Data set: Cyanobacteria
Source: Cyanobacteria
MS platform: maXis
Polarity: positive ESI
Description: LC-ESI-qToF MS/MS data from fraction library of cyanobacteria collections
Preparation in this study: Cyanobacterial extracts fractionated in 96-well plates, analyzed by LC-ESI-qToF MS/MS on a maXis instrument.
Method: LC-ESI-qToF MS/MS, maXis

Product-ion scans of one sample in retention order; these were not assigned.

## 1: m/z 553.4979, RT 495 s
105.078 61
123.112 59
156.112 75
175.150 59
188.098 76
254.140 67
265.121 66
305.282 64
321.170 61
352.116 57
355.210 63
371.298 57
425.707 70
439.163 67
441.204 67
441.288 59
447.240 64
477.247 57
483.742 72
486.877 58
509.770 67
514.196 67
517.911 59
518.329 58
519.331 74
526.693 63
540.811 62
550.310 100

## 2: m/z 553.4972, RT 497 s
167.068 52
203.115 47
264.930 47
265.925 57
272.140 51
274.111 70
280.881 55
295.949 60
353.266 56
356.911 49
357.295 49
369.692 86
373.217 47
380.704 49
490.325 100
495.839 48
504.432 49
505.197 48
508.323 53
514.353 78
518.323 54
530.338 56
531.342 49
533.909 54
540.301 61
550.330 77
550.376 67
551.852 53

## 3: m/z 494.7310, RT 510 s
116.051 24
150.103 30
153.053 31
158.963 27
176.101 35
178.127 36
184.890 25
189.163 26
196.133 32
226.058 34
226.960 26
242.280 34
271.328 26
288.924 49
333.142 26
336.275 100
336.780 35
343.673 24
356.914 28
362.942 25
399.200 27
434.680 29
446.727 27
451.243 28
453.215 32
462.280 25
492.282 35
492.390 30

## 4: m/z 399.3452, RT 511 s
137.083 38
190.061 41
207.107 38
255.775 46
279.191 41
281.215 33
286.300 53
295.194 54
299.208 36
299.232 100
300.232 40
312.863 44
315.223 44
317.229 69
318.247 56
322.153 53
339.282 91
342.696 52
344.275 42
351.721 46
355.243 58
355.299 59
371.824 56
373.264 64
379.309 40

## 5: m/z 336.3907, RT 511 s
187.132 80
198.950 71
217.125 100
224.908 69
245.153 64
251.140 82
258.113 65
261.259 67
283.202 93
299.211 89
302.819 65
308.185 85
323.680 69
334.277 98

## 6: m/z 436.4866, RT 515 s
122.056 10
159.968 8
197.781 8
200.048 8
202.098 9
226.216 8
242.207 34
243.225 8
252.074 8
270.240 100
271.244 10
298.086 11
300.227 9
320.850 10
331.310 8
339.285 11
361.921 8
364.671 10
367.280 13
370.788 8
371.161 17
372.254 8
381.256 10
384.070 8
393.178 8
398.206 8
405.201 17
419.778 8

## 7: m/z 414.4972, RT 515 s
171.136 14
172.117 4
199.174 6
200.169 5
214.180 9
233.190 5
242.210 17
243.214 6
270.241 100
271.244 12
287.106 4
288.249 12
339.287 6
396.417 5
398.230 4
412.722 4

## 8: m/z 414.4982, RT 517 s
171.138 5
214.179 20
215.182 4
220.276 5
227.202 8
229.162 4
232.190 5
242.208 12
260.220 4
270.241 100
271.245 14
288.252 7
289.248 6
371.165 7
396.345 5

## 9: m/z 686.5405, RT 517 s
208.118 70
213.169 85
225.119 57
226.948 63
230.924 61
255.208 55
262.108 61
279.207 67
286.900 67
287.167 85
288.186 55
371.171 61
376.199 73
403.065 69
415.265 54
425.251 57
431.213 69
469.696 57
471.150 57
478.822 61
516.227 58
546.373 61
575.295 73
620.836 55
625.371 58
667.437 51
684.325 63
684.393 100

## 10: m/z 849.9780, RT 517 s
158.965 5
182.111 6
189.162 6
214.179 5
226.948 9
241.156 6
241.243 5
242.208 5
250.090 5
270.239 21
271.304 5
297.111 5
304.157 5
320.878 6
343.942 5
408.251 5
414.398 6
436.338 100
437.343 24
438.342 5
439.339 9
439.371 6
593.260 5
653.166 5
759.748 5
813.484 6
823.384 5
848.450 6

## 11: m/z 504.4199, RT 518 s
135.130 31
144.080 26
158.955 30
164.922 26
171.116 26
214.177 52
215.185 46
287.170 26
299.166 26
338.769 26
353.140 26
368.137 27
369.166 26
370.148 29
373.171 31
388.847 26
393.380 28
436.339 100
437.348 82
439.144 44
445.272 27
446.249 31
450.262 25
452.206 25
461.102 25
465.311 25
501.754 28
502.256 27

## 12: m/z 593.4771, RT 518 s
143.088 25
218.105 24
277.191 24
322.206 22
332.085 24
358.244 23
372.157 22
387.702 29
406.212 35
408.241 51
420.202 23
447.214 39
459.215 24
461.229 46
463.733 27
465.231 24
466.772 23
488.271 23
494.562 39
505.220 30
506.228 36
519.234 25
533.258 100
534.262 87
565.311 34
590.400 31
591.353 22
591.872 26

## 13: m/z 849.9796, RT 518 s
158.958 7
214.180 29
215.182 8
226.949 12
270.241 7
280.176 8
307.075 7
313.261 6
329.169 6
342.220 8
364.208 6
372.725 8
407.259 7
418.197 6
418.332 8
436.339 100
437.338 25
438.342 11
459.684 10
495.215 6
576.771 6
577.850 7
578.421 7
607.251 6
708.472 7
748.284 6
845.543 7
848.464 10

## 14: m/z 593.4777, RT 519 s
133.120 44
148.967 41
187.156 37
190.132 45
203.105 39
262.917 36
263.127 51
277.176 38
293.143 36
305.191 36
332.909 38
409.262 39
416.271 44
424.254 35
432.182 39
512.338 41
519.234 41
525.191 42
530.531 53
531.406 41
532.214 39
533.252 100
534.252 70
549.881 36
563.316 37
570.261 40
575.263 36
591.372 51

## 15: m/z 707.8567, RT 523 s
93.068 5
107.973 4
146.064 6
196.842 4
197.132 5
253.089 5
268.953 5
292.115 4
321.179 4
365.300 100
366.306 42
367.302 6
372.292 5
451.205 4
451.277 4
543.452 4
705.472 13
706.277 4

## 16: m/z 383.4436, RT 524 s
133.102 72
147.113 77
153.050 70
188.104 62
221.151 77
245.227 59
258.058 100
261.145 84
294.097 61
334.061 84
341.852 64
342.213 59
362.789 61
365.317 72
381.298 54

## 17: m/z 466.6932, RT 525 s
109.098 64
215.260 51
237.152 67
239.145 72
242.284 56
270.311 54
288.111 100
315.164 60
356.163 49
361.651 67
365.298 50
367.247 57
384.202 79
408.057 75
443.203 63
444.192 50

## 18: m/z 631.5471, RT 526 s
158.964 15
220.934 23
224.125 14
226.945 22
227.053 17
288.927 14
310.168 16
313.369 14
315.129 15
360.132 18
366.321 16
377.208 17
392.219 15
415.182 16
429.264 15
430.913 15
449.349 16
459.213 15
487.262 30
493.766 15
493.885 15
503.184 18
575.360 100
576.361 39
577.359 67
579.357 22
628.468 17
629.395 24

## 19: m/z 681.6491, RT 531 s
109.098 65
135.115 73
197.131 77
202.141 63
208.120 76
262.919 72
315.156 73
325.204 61
339.284 62
356.906 70
365.307 86
397.243 62
404.190 69
424.248 69
438.252 70
449.289 100
462.211 65
471.753 65
479.094 66
513.272 69
516.302 72
585.387 62
604.384 96
621.393 86
623.279 80
644.299 70
669.286 75
678.424 90

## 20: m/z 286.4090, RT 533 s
53.059 25
74.888 25
98.102 22
111.113 23
115.091 23
132.904 30
144.103 34
153.160 26
189.131 22
216.932 25
220.934 100
235.902 34
235.961 20
237.902 21
241.149 21
254.165 34
257.820 20
264.166 25
264.968 33
267.198 29
268.296 68
269.281 24
274.969 22
283.029 21
283.136 27
284.249 25
284.298 33
284.323 25

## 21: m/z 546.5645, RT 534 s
99.090 8
154.839 7
162.088 6
176.107 6
187.106 7
194.116 7
196.135 7
206.119 7
222.109 7
222.145 7
250.143 16
279.192 6
282.189 7
296.183 39
297.187 6
298.208 9
300.263 6
304.149 6
318.168 100
319.168 21
384.013 6
439.118 8
439.769 6
491.256 7
502.710 7
503.022 6
530.172 6
543.348 11

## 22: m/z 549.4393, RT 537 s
95.086 18
137.058 20
248.157 16
250.136 17
298.188 17
320.123 18
396.688 17
421.242 21
448.223 52
452.203 18
462.476 17
463.236 19
477.263 100
477.810 18
478.265 55
488.213 16
493.221 38
503.242 86
504.251 55
505.258 54
506.263 41
509.285 26
518.846 18
521.252 38
522.258 20
533.247 17
546.351 22
547.598 18

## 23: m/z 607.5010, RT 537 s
172.111 36
226.945 37
263.116 33
281.204 36
323.115 35
337.154 40
337.179 36
351.248 38
381.079 44
413.221 33
460.230 47
461.233 35
475.316 35
490.260 36
491.252 37
506.262 47
509.232 35
518.247 38
520.233 36
533.253 100
534.254 81
535.268 70
562.246 36
562.444 38
571.413 34
576.132 33
578.243 32
588.366 37

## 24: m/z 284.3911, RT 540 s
80.044 58
103.049 55
109.096 53
111.118 100
137.131 65
139.057 55
143.108 100
153.008 55
157.138 62
172.169 71
188.868 55
193.101 62
200.193 65
219.001 70
247.171 76
247.231 61
248.967 68
259.173 58
267.110 88
267.169 56
268.298 65
282.276 65
282.310 53

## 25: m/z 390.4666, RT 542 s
166.080 78
195.971 71
220.934 69
264.140 86
301.918 64
302.828 72
303.177 100
315.998 64
352.211 83
356.305 91
370.170 78
375.229 83

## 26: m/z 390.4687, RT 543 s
145.070 100
145.891 59
195.100 73
221.100 73
227.051 67
233.042 55
338.966 61
346.740 97
368.720 66

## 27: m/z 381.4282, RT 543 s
109.107 100
151.148 69
158.967 73
243.938 54
313.210 50
319.186 56
323.202 47
343.232 58
363.182 50
367.320 50
379.293 58

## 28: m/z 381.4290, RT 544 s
94.993 21
97.047 24
109.101 100
110.102 20
115.151 22
127.112 25
140.981 26
141.124 22
151.101 22
181.123 28
220.086 21
239.238 44
240.235 22
246.849 20
250.253 20
276.132 24
286.272 24
313.185 21
326.810 23
339.786 23
350.208 23
356.102 25
364.284 26
365.336 35
374.182 29
376.945 23
379.292 22
379.790 26

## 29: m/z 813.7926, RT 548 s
111.042 71
122.101 80
186.049 69
226.952 100
299.144 74
303.306 72
318.186 66
337.012 65
343.170 95
351.074 75
352.096 72
353.303 78
370.982 77
387.251 74
425.253 68
437.249 66
486.260 66
511.260 68
514.342 65
519.341 74
520.348 86
539.259 72
627.186 86
631.779 69
633.832 83
666.859 78
796.393 71
809.950 78

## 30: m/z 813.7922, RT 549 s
147.112 32
159.970 38
171.121 43
217.123 30
218.077 32
226.952 100
252.873 30
259.174 32
269.131 30
272.189 30
307.147 32
376.221 39
397.236 31
405.188 30
480.773 34
486.363 33
562.540 36
574.330 31
678.414 39
700.542 31
705.475 31
746.780 30
788.025 31
806.318 31
809.472 30
810.542 65
811.424 35
811.481 32

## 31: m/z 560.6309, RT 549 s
158.985 66
209.077 44
219.172 45
236.083 53
249.150 56
270.242 50
285.240 60
288.915 100
333.256 40
354.883 53
362.750 47
399.274 48
399.329 48
423.864 40
424.388 55
456.867 53
459.760 53
492.237 59
499.335 41
512.408 40
525.328 60
543.431 47
547.674 42
554.171 48
558.379 68

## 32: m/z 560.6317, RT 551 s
152.069 51
190.014 46
215.138 40
220.926 38
224.206 50
226.952 69
255.030 47
264.180 40
270.262 34
288.923 100
380.328 35
423.271 34
423.324 36
446.107 38
447.357 33
468.226 32
483.951 40
496.356 36
511.049 36
515.323 38
543.413 36
548.425 43
557.383 39
558.546 47
558.800 35

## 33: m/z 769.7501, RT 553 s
152.946 29
158.963 75
169.079 22
191.143 30
211.094 23
226.949 100
277.205 24
300.902 23
306.134 21
307.144 24
319.179 21
362.917 28
387.242 22
430.917 27
473.220 22
480.542 29
494.554 26
498.900 49
504.292 29
566.887 27
610.775 23
636.887 22
662.427 21
728.326 21
746.003 22
755.468 22
767.238 39
767.480 36

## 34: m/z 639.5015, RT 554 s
109.105 34
216.942 36
283.164 41
292.982 40
341.197 35
362.223 34
363.171 33
408.230 62
422.249 55
451.283 40
466.242 51
477.198 37
503.242 68
504.248 82
507.274 77
508.276 70
523.246 35
535.266 45
536.277 60
539.247 36
551.260 51
552.266 100
553.273 68
562.262 74
579.263 68
580.258 38
621.272 38
637.620 34

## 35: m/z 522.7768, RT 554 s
158.975 73
176.105 96
217.091 85
250.225 81
250.887 98
264.040 73
269.161 90
270.309 79
336.939 83
348.302 100
412.660 100
419.300 92
437.220 79
439.841 83
455.350 75
478.333 79
485.352 54
501.748 75
520.205 69
520.580 90
521.266 54

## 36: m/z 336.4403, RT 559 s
128.105 9
130.118 7
140.109 9
147.122 10
153.130 9
163.152 9
184.892 8
193.158 8
197.187 9
198.182 12
203.181 8
205.194 15
212.201 11
217.199 8
222.199 7
226.217 14
235.236 12
252.233 11
268.265 11
278.250 8
299.210 8
300.871 9
301.295 36
309.244 8
317.174 8
318.317 8
319.299 100
320.303 8

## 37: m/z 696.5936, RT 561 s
131.048 4
226.947 9
288.926 4
337.272 4
350.858 4
358.315 5
386.241 4
390.236 4
473.230 6
494.572 4
503.154 5
515.255 4
517.255 6
595.155 5
608.338 5
634.960 4
636.334 100
637.334 33
638.338 15
664.332 29
665.331 21
666.323 4
667.332 7
693.469 5
693.506 6

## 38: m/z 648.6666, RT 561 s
175.109 79
226.945 79
243.935 85
247.131 85
267.178 62
290.939 60
342.212 70
374.891 77
432.217 77
442.881 68
447.900 77
458.038 72
510.217 77
546.581 66
564.241 70
580.302 66
589.392 68
599.211 66
621.395 100
628.474 77
645.269 98
645.388 74
646.397 94
646.490 87

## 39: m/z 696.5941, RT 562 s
158.960 5
222.187 5
285.126 5
319.098 5
385.252 5
430.923 9
440.235 6
459.252 5
473.228 7
474.238 8
475.243 5
516.253 5
517.259 6
596.320 5
609.329 8
620.335 5
621.330 11
636.332 100
637.335 52
637.996 7
638.343 11
664.324 26
664.420 6
665.331 18
676.399 5
692.229 5
693.417 6
694.464 7

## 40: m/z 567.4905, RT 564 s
113.132 13
179.080 13
226.950 100
288.919 13
293.868 14
294.935 41
297.045 14
362.926 83
365.902 14
424.884 14
427.863 16
430.915 33
431.923 15
437.190 16
442.169 15
451.210 28
457.016 14
462.182 13
476.181 14
533.338 27
538.244 14
539.260 21
540.211 14
540.304 14
549.290 14
564.293 14
564.633 14
565.467 24

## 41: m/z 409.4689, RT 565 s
111.076 30
123.116 43
137.126 43
181.043 33
191.176 33
226.952 36
229.122 35
252.996 36
269.190 36
291.003 31
293.227 43
310.140 31
319.183 34
337.060 31
339.163 35
343.870 35
346.181 35
355.821 30
366.104 29
371.161 100
372.160 32
389.725 29
391.345 32
402.720 55
406.716 39
407.197 31
407.311 73
407.912 31

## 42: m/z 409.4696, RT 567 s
189.008 24
198.141 29
219.171 27
226.950 28
227.135 25
260.215 32
261.170 26
274.926 28
275.891 28
282.895 26
288.888 30
295.158 24
298.982 24
332.294 34
341.225 30
343.130 37
348.944 27
364.312 26
370.177 33
371.161 24
371.215 34
387.194 26
391.313 29
394.350 30
406.333 40
406.803 34
407.311 100
407.352 28

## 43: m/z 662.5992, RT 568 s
150.106 8
226.950 20
233.139 8
235.145 9
265.124 9
289.927 8
335.235 9
377.255 8
379.330 8
388.857 9
402.804 8
450.255 10
460.219 9
473.233 12
474.240 10
503.247 17
518.144 8
543.230 8
543.880 9
589.845 8
602.349 100
603.352 57
604.305 9
604.357 15
606.349 10
630.344 61
631.346 53
632.353 16

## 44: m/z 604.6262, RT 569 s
103.968 65
149.097 100
164.030 79
259.205 73
277.066 62
290.256 71
298.033 71
311.202 84
320.898 60
321.166 71
336.943 71
345.166 65
347.162 64
350.160 76
364.875 68
403.203 76
404.247 62
404.919 83
406.964 67
432.278 70
445.358 67
463.316 67
479.308 73
513.777 71
561.832 79
577.490 68
597.340 71
602.125 75

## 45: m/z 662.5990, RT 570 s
158.963 10
205.157 9
226.949 13
269.121 11
275.207 11
282.022 12
300.163 11
327.174 10
339.174 11
369.264 14
387.841 9
430.928 9
452.280 12
462.861 9
524.812 11
569.251 11
582.363 11
583.362 10
588.328 11
589.330 16
599.379 10
602.348 100
603.347 52
604.347 25
620.927 9
630.345 76
631.347 43
632.340 15

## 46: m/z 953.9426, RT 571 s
109.098 4
187.108 5
201.044 4
226.949 8
264.100 4
270.981 4
279.192 18
280.192 10
359.191 4
403.150 5
406.954 4
430.902 9
442.234 4
498.909 4
543.311 15
544.310 5
619.367 5
637.386 12
638.385 8
638.974 4
644.924 4
673.109 5
677.427 4
697.406 100
698.407 41
699.403 9
751.395 5
936.614 4

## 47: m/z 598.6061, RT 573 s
127.109 49
160.113 58
201.165 60
223.131 52
226.952 62
226.975 62
261.175 51
262.931 49
279.192 56
284.151 49
311.303 53
314.841 56
323.193 62
341.214 52
343.076 52
344.149 51
346.238 65
360.236 57
404.918 54
503.914 51
547.508 57
555.204 52
562.339 59
563.373 63
587.410 69
587.913 62
595.370 53
596.412 100

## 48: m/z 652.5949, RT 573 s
447.270 88
450.277 34
452.221 24
465.224 48
467.238 24
476.241 29
492.211 28
503.242 28
504.248 29
507.273 54
508.284 27
515.893 20
534.259 23
535.269 60
536.272 31
537.246 25
537.282 31
538.249 21
551.260 21
552.272 100
553.271 47
562.248 39
568.316 80
569.325 21
579.260 50
600.346 39
620.915 27
650.458 24

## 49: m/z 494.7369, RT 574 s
156.916 28
163.019 28
220.848 35
226.843 38
226.953 62
242.283 67
270.312 100
271.312 33
288.915 33
306.219 28
314.838 33
320.046 28
359.104 32
362.924 53
364.254 39
368.188 31
385.137 38
398.175 36
405.222 35
406.168 39
408.984 34
435.722 30
435.863 32
454.342 30
466.116 33
472.279 33
492.544 34
494.735 46

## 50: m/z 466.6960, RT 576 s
156.136 8
187.146 5
204.960 5
220.056 5
226.107 4
242.211 27
242.254 5
242.841 4
243.214 7
270.240 46
271.244 17
272.239 4
298.268 5
299.281 8
348.668 4
415.270 4
421.224 6
463.156 4
463.272 4
464.370 100

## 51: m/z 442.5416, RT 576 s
99.080 7
106.095 7
167.076 8
198.182 8
199.165 13
203.143 8
226.220 10
227.196 16
227.254 7
232.190 7
242.209 100
243.210 26
252.236 7
260.223 20
261.237 7
261.880 8
270.241 78
271.242 25
272.251 14
281.154 7
288.251 20
289.249 7
298.272 26
311.226 8
372.171 8
423.035 7
439.345 7
440.344 7
